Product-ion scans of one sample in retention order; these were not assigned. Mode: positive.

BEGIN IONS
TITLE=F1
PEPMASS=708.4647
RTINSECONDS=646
133.0862 3
134.0847 2
144.0761 9
166.0909 4
177.1118 8
188.1014 5
221.1340 4
232.1277 3
377.2187 2
421.2394 2
567.3038 2
701.4094 2
706.4850 2
708.4620 100
END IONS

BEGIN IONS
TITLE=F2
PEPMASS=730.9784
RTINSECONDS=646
133.0861 9
144.0753 12
166.0890 8
177.1099 16
188.1037 5
455.3223 4
728.4941 7
728.9977 6
730.9778 100
END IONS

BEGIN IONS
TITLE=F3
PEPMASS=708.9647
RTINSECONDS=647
133.0861 10
144.0778 8
166.0910 3
177.1104 6
188.1001 5
210.1093 3
221.1380 4
333.1869 4
377.2173 4
414.3012 3
419.2283 3
421.2350 3
455.3278 3
499.3652 2
708.9633 100
END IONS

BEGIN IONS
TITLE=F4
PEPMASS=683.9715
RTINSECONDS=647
117.0936 35
133.0851 100
141.1644 37
144.0765 71
155.1021 28
155.1763 29
166.0878 78
168.1049 27
177.1117 80
199.0905 26
210.1147 27
221.1366 32
333.1890 29
375.1966 23
377.2089 61
421.2392 48
463.2491 26
469.3440 25
499.3620 42
595.3248 25
END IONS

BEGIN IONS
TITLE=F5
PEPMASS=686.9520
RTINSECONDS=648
133.0874 7
144.0783 5
166.0887 4
177.1110 12
188.0988 7
210.1131 3
221.1354 3
232.1278 3
333.1912 2
375.1976 2
376.2021 4
377.2111 5
421.2415 4
513.3735 2
639.3538 3
686.9498 100
END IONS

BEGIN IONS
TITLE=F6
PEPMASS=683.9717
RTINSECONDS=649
102.0699 11
133.0867 100
144.0771 71
155.0987 12
166.0898 84
177.1111 95
188.1017 38
199.0849 15
199.1249 14
210.1132 11
221.1365 38
232.1317 11
265.1599 14
289.1616 16
333.1856 26
375.2041 14
377.2125 56
378.2153 18
419.2207 18
421.2386 41
457.3047 11
465.2603 11
479.2455 13
481.2623 11
657.3624 11
END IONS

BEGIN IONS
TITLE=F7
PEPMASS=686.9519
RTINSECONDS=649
133.0845 6
144.0778 7
166.0880 11
177.1110 6
188.1014 3
210.1123 2
221.1350 3
232.1287 2
254.1440 2
333.1860 3
377.2100 2
378.2242 2
419.2231 2
455.3347 2
485.3460 2
683.9679 2
686.9489 100
END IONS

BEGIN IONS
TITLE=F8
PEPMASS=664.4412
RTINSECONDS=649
133.0853 6
144.0782 6
166.0875 5
177.1096 4
188.1026 3
210.1183 3
221.1332 4
232.1229 3
243.1240 2
331.1708 2
333.1900 2
377.2147 3
414.2918 2
421.2385 2
513.3781 2
613.3351 2
657.3793 2
664.4361 100
END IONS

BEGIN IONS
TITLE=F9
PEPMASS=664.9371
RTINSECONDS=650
133.0862 5
144.0758 5
166.0890 5
177.1109 6
188.1011 5
210.1189 2
232.1264 1
254.1385 2
289.1591 1
333.1867 3
377.2120 5
391.1926 2
413.2891 1
421.2420 1
457.3176 1
463.2461 1
485.3400 2
499.3460 2
570.3175 1
658.3557 1
664.9364 100
END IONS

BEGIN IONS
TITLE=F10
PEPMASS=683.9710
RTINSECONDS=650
133.0869 81
144.0788 100
166.0884 90
188.1022 46
289.1612 34
377.2061 55
END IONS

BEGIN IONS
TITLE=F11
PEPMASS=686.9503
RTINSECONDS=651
133.0872 11
144.0779 7
177.1149 8
188.0992 6
686.9518 100
END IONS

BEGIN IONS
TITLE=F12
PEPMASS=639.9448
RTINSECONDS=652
97.1035 13
102.0693 19
122.0641 11
124.0808 20
133.0859 100
134.0887 10
144.0762 50
155.0997 11
166.0892 56
177.1119 76
178.1142 11
188.1003 24
221.1346 27
289.1587 11
309.1906 15
333.1878 22
377.2114 62
419.2207 12
421.2383 13
427.2997 11
441.3209 16
455.3354 11
463.2476 13
485.3423 20
END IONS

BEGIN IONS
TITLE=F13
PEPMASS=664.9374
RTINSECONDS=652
133.0853 12
144.0757 6
166.0881 10
177.1100 9
188.1021 6
210.1171 4
377.2108 7
378.2147 5
529.3746 3
664.9360 100
END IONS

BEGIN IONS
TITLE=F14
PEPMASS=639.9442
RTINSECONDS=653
117.0922 12
131.0686 12
133.0856 91
144.0779 61
166.0889 58
177.1113 100
188.1005 42
199.0865 11
210.1150 17
221.1385 23
222.1451 10
265.1647 14
309.1887 12
331.1717 11
333.1870 34
349.1823 13
377.2166 38
419.2175 11
421.2361 24
485.3466 15
501.3369 12
543.3823 12
END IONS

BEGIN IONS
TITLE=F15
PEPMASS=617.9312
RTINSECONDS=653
124.0790 13
131.0724 12
133.0863 70
134.0869 14
144.0765 84
146.0927 15
155.0976 13
166.0874 52
177.1110 100
188.1007 28
199.0912 15
210.1157 16
221.1385 26
289.1606 15
331.1690 15
333.1822 29
377.2104 51
378.2141 15
421.2427 20
455.3288 18
465.2628 12
471.3205 21
529.3663 15
567.2839 12
613.3342 16
614.3451 13
615.4405 54
END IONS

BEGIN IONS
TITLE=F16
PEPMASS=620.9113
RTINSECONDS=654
133.0868 7
144.0774 5
166.0910 4
177.1125 4
188.0975 5
221.1347 2
232.1210 1
333.1839 2
375.1995 1
377.2107 3
378.2187 2
419.2294 2
421.2358 2
422.2322 2
463.2507 2
471.3271 2
499.3563 2
507.2728 2
516.3650 2
569.3004 2
613.3345 2
614.3380 1
617.4604 2
620.9095 100
END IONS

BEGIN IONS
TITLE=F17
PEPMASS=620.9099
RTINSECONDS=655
133.0871 4
144.0760 6
166.0891 4
177.1116 4
188.1007 3
210.1122 2
221.1360 3
254.1378 2
333.1848 2
349.1795 1
375.2027 2
377.2133 6
421.2372 2
465.2623 1
469.3368 1
479.2341 1
485.3398 1
569.3078 1
595.3205 1
613.3297 1
620.9102 100
END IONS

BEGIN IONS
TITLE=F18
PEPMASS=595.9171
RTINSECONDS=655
102.0669 26
131.0725 13
133.0872 100
144.0761 81
155.0988 19
166.0893 38
175.0938 13
177.1120 65
178.1138 24
188.1021 19
199.1207 18
210.1171 31
221.1379 32
289.1613 32
333.1851 11
375.1976 14
377.2147 39
413.2820 17
421.2359 29
422.2400 16
499.3456 13
529.3690 13
569.3207 20
END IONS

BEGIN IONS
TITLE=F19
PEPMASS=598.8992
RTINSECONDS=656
133.0880 4
134.0882 1
144.0772 4
166.0895 3
177.1119 5
178.1119 2
188.1038 2
221.1356 2
243.1156 1
265.1629 2
333.1869 3
377.2144 3
419.2200 1
421.2384 2
463.2524 2
465.2650 1
569.3091 2
598.8954 100
END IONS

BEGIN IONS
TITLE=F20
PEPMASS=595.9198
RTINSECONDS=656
133.0865 100
134.0918 13
144.0768 56
155.0991 14
166.0875 34
177.1118 87
178.1164 12
188.1012 25
210.1136 18
221.1377 23
232.1297 14
265.1619 11
331.1679 14
333.1876 24
377.2123 43
421.2352 30
499.3637 12
529.3660 16
567.3027 12
569.3148 13
END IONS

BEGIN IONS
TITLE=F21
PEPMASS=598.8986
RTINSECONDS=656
133.0862 4
134.0915 2
144.0764 7
166.0894 6
177.1112 5
188.0986 2
221.1331 3
289.1591 2
333.1845 2
377.2134 1
378.2168 1
419.2242 1
421.2335 2
464.2608 2
479.2430 2
485.3460 1
595.3282 2
598.8984 100
END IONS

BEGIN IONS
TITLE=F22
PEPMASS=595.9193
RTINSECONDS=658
124.0761 20
133.0863 100
144.0764 36
166.0890 47
177.1121 57
188.1019 25
210.1201 25
221.1374 32
305.1474 18
331.1649 18
333.1900 33
377.2104 32
421.2406 26
567.2895 20
END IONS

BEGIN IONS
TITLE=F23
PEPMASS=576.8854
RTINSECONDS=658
133.0859 9
144.0771 7
166.0925 3
177.1121 11
188.1003 5
333.1853 4
334.1870 3
377.2138 6
421.2386 3
437.2346 3
525.2838 5
526.2942 3
569.3257 4
570.3217 3
576.8851 100
END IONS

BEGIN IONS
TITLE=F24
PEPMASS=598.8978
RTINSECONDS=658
144.0742 11
166.0882 15
177.1105 7
188.1008 8
221.1372 8
598.8961 100
END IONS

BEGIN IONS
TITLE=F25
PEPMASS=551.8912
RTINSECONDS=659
102.0661 34
133.0865 100
144.0758 56
155.0988 22
166.0885 55
177.1120 88
188.1008 24
221.1387 30
283.1705 20
333.1850 47
377.2114 35
393.2170 20
421.2424 28
465.2770 20
525.2787 39
END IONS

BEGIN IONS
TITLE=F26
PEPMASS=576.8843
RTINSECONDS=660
133.0855 8
144.0786 14
166.0903 9
177.1100 4
178.1135 7
221.1393 4
569.3141 7
576.8828 100
END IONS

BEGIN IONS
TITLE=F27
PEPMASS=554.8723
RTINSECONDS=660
133.0868 7
144.0771 5
166.0898 4
177.1116 8
289.1609 3
305.1554 3
333.1859 6
334.1999 3
377.2151 3
419.2236 4
435.2203 3
525.2761 3
529.3589 3
543.3879 2
554.8702 100
END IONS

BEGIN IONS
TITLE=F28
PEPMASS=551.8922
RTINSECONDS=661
133.0863 99
144.0764 57
161.1194 11
166.0886 20
177.1119 100
188.1027 16
210.1158 24
221.1362 31
265.1649 20
333.1855 21
375.1977 11
377.2115 44
378.2160 11
420.2235 11
421.2377 28
463.2522 13
481.2556 14
482.2670 14
485.3256 12
525.2851 46
526.2919 12
END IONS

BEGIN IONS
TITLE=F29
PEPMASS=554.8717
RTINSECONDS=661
133.0876 6
144.0750 7
166.0901 3
177.1126 5
178.1147 3
188.1015 3
221.1349 3
331.1758 3
333.1892 4
377.2106 4
421.2376 5
525.2842 3
526.2920 4
554.8690 100
END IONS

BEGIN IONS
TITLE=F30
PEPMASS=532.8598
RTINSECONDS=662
133.0867 8
144.0763 11
166.0886 3
177.1096 7
221.1373 3
333.1873 4
379.2054 3
419.2188 4
421.2330 2
455.3342 2
457.3156 2
481.2643 3
525.2909 5
532.8564 100
END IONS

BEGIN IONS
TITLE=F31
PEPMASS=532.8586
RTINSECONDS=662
133.0864 7
144.0756 11
166.0926 3
177.1116 8
188.0984 4
221.1364 4
232.1293 6
331.1676 3
377.2168 7
413.2894 3
421.2363 3
479.2432 3
481.2597 5
482.2514 5
525.2963 7
532.8577 100
END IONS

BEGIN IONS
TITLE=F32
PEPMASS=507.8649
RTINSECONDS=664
124.0780 21
133.0860 76
134.0857 29
144.0778 100
166.0886 28
177.1130 98
221.1386 23
333.1840 20
334.1909 20
375.1875 19
377.2118 36
421.2375 29
481.2543 23
482.2626 20
483.3690 26
485.3366 21
501.3367 19
END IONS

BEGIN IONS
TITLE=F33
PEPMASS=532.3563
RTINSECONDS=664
133.0877 13
144.0782 5
166.0902 6
177.1119 17
188.1026 5
333.1872 8
481.2560 6
525.2863 9
529.4023 5
532.3553 100
END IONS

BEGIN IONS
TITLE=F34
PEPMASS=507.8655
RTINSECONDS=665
133.0862 91
144.0756 63
166.0863 60
177.1103 100
221.1389 83
333.1816 40
377.2149 62
421.2354 63
481.2572 61
END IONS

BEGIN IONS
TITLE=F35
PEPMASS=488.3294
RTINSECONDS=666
144.0759 8
166.0883 5
177.1075 5
481.2633 5
488.3300 100
END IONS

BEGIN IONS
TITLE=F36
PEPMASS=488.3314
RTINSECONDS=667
144.0758 6
177.1105 8
333.1851 6
481.2510 10
488.3307 100
END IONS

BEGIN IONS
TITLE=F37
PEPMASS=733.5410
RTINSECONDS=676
733.5418 100
END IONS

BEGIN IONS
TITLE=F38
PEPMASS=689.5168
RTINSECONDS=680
689.5160 100
END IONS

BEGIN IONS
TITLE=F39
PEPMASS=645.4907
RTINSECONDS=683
643.4741 1
645.4899 100
END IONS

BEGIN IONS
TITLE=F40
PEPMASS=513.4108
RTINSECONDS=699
511.3942 35
513.4118 100
END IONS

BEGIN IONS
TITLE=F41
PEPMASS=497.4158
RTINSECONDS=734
236.2391 3
497.4148 100
END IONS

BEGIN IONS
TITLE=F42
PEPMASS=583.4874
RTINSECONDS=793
583.4865 100
583.8218 1
END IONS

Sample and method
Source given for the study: Homo sapiens
MS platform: maXis
Preparation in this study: Dust extracts analysed by reversed-phase LC on a Bruker maXis QTOF, positive mode data-dependent MS/MS, m/z 50-2000, 16 min gradient.
Sample: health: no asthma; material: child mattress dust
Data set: Mattress Dust
